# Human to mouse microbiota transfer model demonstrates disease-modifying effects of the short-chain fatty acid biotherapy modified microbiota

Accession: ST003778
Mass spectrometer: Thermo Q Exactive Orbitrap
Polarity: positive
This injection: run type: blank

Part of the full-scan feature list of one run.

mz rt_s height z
255.1904 1207 9.1e4 -
204.1237 1207 7.8e4 -
280.1659 1207 7.5e4 -
212.0611 1208 2.4e5 -
340.3160 1208 2.2e5 -
452.3590 1208 1.6e5 -
336.2286 1208 1.1e5 -
110.0602 1208 1.1e5 -
144.9767 1208 7.7e4 -
127.0869 1208 7.6e4 -
89.1075 1208 2.3e5 -
114.9556 1208 7.9e4 -
212.0159 1208 7.4e4 -
212.1359 1209 1.5e5 -
398.2296 1210 1.1e5 -
157.6107 1210 9.3e4 -
104.1072 1210 8.5e4 -
112.1123 1211 1.7e5 -
294.2192 1211 1.2e5 -
187.9455 1211 1.1e5 -
135.0443 1211 7.4e4 -
239.1068 1212 2.2e5 -
235.0810 1212 1.9e5 -
679.5728 1212 7.6e4 -
122.5474 1213 8.5e4 -
332.2586 1213 7.8e4 -
300.1684 1213 7.4e4 -
308.8856 1214 1.5e5 -
222.1366 1214 7.9e4 -
340.1818 1215 1.8e5 -
302.8693 1215 1.7e5 -
462.3501 1215 1.6e5 -
230.1866 1215 9.4e4 -
216.1602 1215 7.8e4 -
302.5658 1217 1.5e5 -
368.8420 1217 9.3e4 -
177.0874 1217 9.1e4 -
113.0712 1217 9.1e4 -
340.8289 1217 8.8e4 -
238.1920 1217 7.7e4 -
